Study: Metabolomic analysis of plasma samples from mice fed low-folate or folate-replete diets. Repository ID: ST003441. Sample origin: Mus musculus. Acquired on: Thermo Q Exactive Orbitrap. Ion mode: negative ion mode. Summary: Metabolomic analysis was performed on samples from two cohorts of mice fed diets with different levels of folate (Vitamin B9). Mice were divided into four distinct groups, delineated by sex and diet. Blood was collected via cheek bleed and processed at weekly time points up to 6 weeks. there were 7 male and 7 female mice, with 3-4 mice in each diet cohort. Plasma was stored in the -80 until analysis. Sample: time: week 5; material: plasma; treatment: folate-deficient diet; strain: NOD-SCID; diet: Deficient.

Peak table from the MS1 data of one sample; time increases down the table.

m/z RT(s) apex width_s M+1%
156.076 301 3.4e5 18 -
348.065 301 2.2e5 28 -
125.900 301 1.7e5 61 -
329.022 301 1.2e5 11 -
306.059 301 1.2e5 19 -
174.092 301 6.7e4 18 -
265.045 301 6.1e4 19 -
329.041 301 5.6e4 11 -
418.169 302 2.6e5 16 -
351.134 302 2.0e5 21 -
204.065 302 1.0e5 24 -
495.119 302 4.0e4 13 -
176.104 302 3.8e4 19 -
164.069 304 3.3e5 13 -
214.092 304 5.4e4 22 -
119.035 304 3.6e4 153 -
410.158 305 2.0e5 18 -
420.185 305 1.0e5 18 -
425.121 306 1.7e5 15 24
164.080 306 9.2e4 12 -
165.070 306 8.5e4 18 -
190.073 306 7.6e4 21 -
84.009 306 7.5e4 24 -
363.003 306 5.4e4 14 -
119.050 306 4.9e4 22 -
144.067 306 4.7e4 31 -
352.137 306 4.7e4 15 -
166.011 306 4.3e4 16 -
340.035 306 3.9e4 25 -
135.046 307 1.8e5 24 -
163.041 307 1.5e5 18 -
175.025 307 1.4e5 20 -
355.017 307 1.1e5 18 -
164.082 307 4.3e4 12 -
264.001 308 1.2e5 14 -
427.137 308 5.8e4 13 -
159.030 308 5.2e4 31 -
174.107 308 4.6e4 8 -
206.083 308 4.2e4 21 -
427.030 308 4.0e4 11 -
210.045 308 3.9e4 19 -
281.055 309 7.4e4 15 -
411.162 309 4.4e4 18 -
167.018 311 3.7e4 18 -
267.060 312 5.6e4 18 -
326.126 313 1.7e5 30 -
461.161 313 4.6e4 96 -
167.035 314 8.8e4 21 -
133.051 315 1.2e5 41 -
216.088 315 4.0e4 46 -
269.067 316 2.1e5 20 -
336.153 318 6.8e4 26 -
142.051 319 2.0e5 22 -
284.126 319 1.0e5 46 -
208.935 319 5.3e4 34 -
116.040 319 5.0e4 17 -
98.398 319 4.2e4 73 -
282.135 319 3.8e4 32 -
207.831 320 8.4e4 59 -
135.067 320 5.2e4 20 -
358.882 320 3.8e4 24 -
117.037 321 2.1e5 15 -
100.986 321 7.6e4 196 -
132.997 321 6.3e4 14 -
123.045 321 6.1e4 18 -
195.014 321 4.2e4 18 -
194.940 321 3.5e4 25 -
220.977 322 9.9e4 17 -
110.036 322 4.3e4 20 -
130.088 324 4.4e5 5 -
198.866 324 5.8e4 57 -
162.961 324 4.4e4 26 -
226.084 325 1.5e5 18 -
253.120 326 1.3e5 21 -
155.947 327 3.9e4 26 -
150.023 328 5.0e4 21 -
98.398 330 5.1e4 6 -
210.114 330 3.8e4 85 -
125.900 331 1.9e5 21 -
136.864 331 1.4e5 61 -
140.072 331 5.9e4 83 -
103.999 331 5.8e4 164 -
134.865 332 3.4e5 59 -
263.024 332 1.6e5 16 -
130.082 332 8.6e4 5 -
883.541 332 8.2e4 34 -
110.025 332 6.3e4 38 -
248.151 332 5.7e4 18 -
292.768 332 4.5e4 35 -
887.565 333 2.7e5 91 -
857.526 333 1.8e5 101 50
244.120 333 9.0e4 42 -
215.130 333 4.0e4 48 -
181.062 333 3.7e4 63 -
170.997 334 5.0e5 101 -
292.141 334 4.9e5 26 15
172.098 334 1.2e5 23 -
205.072 334 7.4e4 28 -
419.012 334 6.9e4 12 -
98.398 334 5.1e4 5 -
325.185 334 5.1e4 129 -
94.069 334 4.7e4 7 -
909.555 334 3.8e4 22 -
160.062 335 4.4e5 23 9
139.007 335 4.3e5 97 -
465.305 335 3.3e5 99 -
169.099 335 3.1e5 204 -
103.015 335 2.3e5 10 -
191.020 335 1.4e5 46 -
180.034 335 1.2e5 62 -
144.046 335 1.1e5 20 -
342.136 335 7.3e4 66 -
381.044 335 6.2e4 9 -
202.062 335 5.7e4 5 -
130.932 335 5.7e4 67 -
619.555 335 4.2e4 13 -
931.951 335 3.9e4 9 -
154.948 337 4.2e5 37 -
258.922 337 2.4e5 233 -
304.053 337 2.3e5 20 -
188.062 337 1.7e5 10 -
265.149 337 1.2e5 65 -
207.078 337 9.7e4 16 -
827.411 337 8.8e4 5 -
861.557 337 8.4e4 62 -
833.524 337 7.8e4 22 -
199.073 337 6.6e4 15 -
89.046 338 4.9e5 8 -
125.900 338 1.9e5 9 -
231.069 338 1.2e5 16 -
146.061 338 1.1e5 10 -
428.289 338 6.2e4 13 -
239.113 338 5.5e4 14 -
164.036 338 5.0e4 16 -
184.062 338 4.9e4 14 -
136.101 339 2.7e5 17 -
130.084 339 2.1e5 9 -
231.049 339 2.1e5 13 -
301.153 339 6.3e4 11 -
193.998 339 5.9e4 6 -
212.835 340 3.1e5 65 -
130.092 340 2.6e5 16 -
317.052 340 2.5e5 19 -
131.085 340 1.9e5 22 -
232.925 340 1.5e5 47 -
283.165 340 1.3e5 15 -
230.053 340 1.3e5 10 -
170.080 340 1.1e5 9 -
571.302 340 1.0e5 26 -
366.964 341 4.6e5 15 18
221.801 341 3.1e5 30 -
225.796 341 3.1e5 29 -
167.058 341 2.4e5 368 -
336.899 341 1.8e5 23 -
237.006 341 1.5e5 14 -
193.072 341 1.4e5 18 -
161.046 341 1.3e5 101 -
290.182 341 1.0e5 7 -
290.991 341 1.0e5 7 -
386.183 341 8.7e4 13 -
192.002 342 3.1e5 14 -
190.051 342 1.6e5 24 -
216.831 342 1.6e5 16 -
107.934 342 1.5e5 78 -
347.957 342 1.5e5 13 -
260.083 342 1.4e5 18 -
117.056 342 9.9e4 25 -
187.098 342 5.9e4 12 -
89.032 343 4.4e5 16 -
272.973 343 3.6e5 20 -
133.032 343 1.6e5 18 -
211.009 343 1.5e5 22 -
179.956 343 1.1e5 12 -
220.147 343 1.1e5 225 -
174.041 343 7.9e4 13 -
114.024 345 4.0e5 21 -
89.014 345 3.9e5 9 -
89.036 345 3.2e5 13 -
290.983 345 2.4e5 18 -
226.969 345 2.3e5 16 -
89.041 345 1.9e5 15 -
89.006 345 1.9e5 9 -
227.794 345 7.9e4 12 -
71.014 346 3.4e5 20 -
186.976 346 2.7e5 17 -
177.958 346 2.5e5 16 -
125.900 346 2.3e5 15 -
827.075 346 1.8e5 18 -
365.968 346 1.4e5 13 -
252.965 346 1.0e5 15 -
114.936 347 4.4e5 94 -
289.986 347 4.0e5 16 -
261.079 347 4.0e5 20 -
187.113 347 1.9e5 14 -
172.019 347 1.1e5 18 -
360.124 348 1.5e5 20 -
298.990 349 4.1e5 7 -
85.030 349 1.6e5 6 -
925.716 349 1.5e5 13 -
116.929 349 1.0e5 14 -
